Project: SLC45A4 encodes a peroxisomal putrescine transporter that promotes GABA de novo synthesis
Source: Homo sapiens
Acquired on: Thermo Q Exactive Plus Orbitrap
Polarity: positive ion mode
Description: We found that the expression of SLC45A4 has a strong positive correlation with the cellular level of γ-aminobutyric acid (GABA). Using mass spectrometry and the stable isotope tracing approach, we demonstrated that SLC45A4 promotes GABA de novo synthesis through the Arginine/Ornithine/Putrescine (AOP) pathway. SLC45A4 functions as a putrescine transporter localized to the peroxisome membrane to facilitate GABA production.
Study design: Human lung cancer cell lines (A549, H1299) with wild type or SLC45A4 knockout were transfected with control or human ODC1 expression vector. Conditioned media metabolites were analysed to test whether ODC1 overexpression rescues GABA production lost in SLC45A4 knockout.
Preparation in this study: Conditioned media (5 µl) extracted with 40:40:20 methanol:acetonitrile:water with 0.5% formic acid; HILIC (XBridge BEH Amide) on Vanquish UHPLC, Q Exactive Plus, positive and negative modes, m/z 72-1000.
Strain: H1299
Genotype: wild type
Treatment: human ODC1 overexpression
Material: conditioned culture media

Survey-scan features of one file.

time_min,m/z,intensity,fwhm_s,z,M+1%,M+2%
4.43,130.061,5.4e4,43,-,-,-
4.43,179.128,4.9e4,37,-,-,-
4.45,106.087,1.5e5,37,-,-,-
4.45,113.071,7.5e4,189,-,-,-
4.45,120.102,7.1e4,10,-,-,-
4.45,157.170,5.6e4,34,-,-,-
4.45,138.066,5.2e4,92,-,-,-
4.46,207.159,9.7e4,33,-,-,-
4.46,183.077,5.7e4,39,-,-,-
4.46,139.087,4.4e4,14,-,-,-
4.46,206.139,1.3e5,47,-,-,-
4.46,248.043,7.7e4,16,-,-,-
4.46,101.060,6.2e4,41,-,-,-
4.47,203.092,6.9e4,77,-,-,-
4.47,168.077,4.7e4,8,-,-,-
4.47,240.131,4.7e4,7,-,-,-
4.47,316.126,4.6e4,10,-,-,-
4.47,197.122,4.5e4,26,-,-,-
4.47,430.266,4.5e4,9,-,-,-
4.47,219.175,4.5e4,19,-,-,-
4.48,132.054,7.6e4,13,-,-,-
4.48,629.913,5.8e4,4,-,-,-
4.48,222.113,4.7e4,9,-,-,-
4.48,230.248,4.4e4,8,-,-,-
4.48,569.881,2.0e5,5,-,-,-
4.48,156.138,1.7e5,37,-,-,-
4.48,550.875,1.4e5,5,-,-,-
4.48,572.893,9.2e4,5,-,-,-
4.48,194.154,8.9e4,32,-,-,-
4.48,555.866,8.7e4,4,-,-,-
4.48,184.986,8.7e4,15,-,-,-
4.48,555.925,8.2e4,4,-,-,-
4.48,524.882,7.8e4,4,-,-,-
4.48,643.929,6.4e4,9,-,-,-
4.48,234.170,6.3e4,104,-,-,-
4.48,228.196,5.7e4,23,-,-,-
4.48,256.155,4.9e4,28,-,-,-
4.48,172.133,4.4e4,9,-,-,-
4.48,581.899,4.3e4,4,-,-,-
4.49,586.907,2.3e5,6,-,-,-
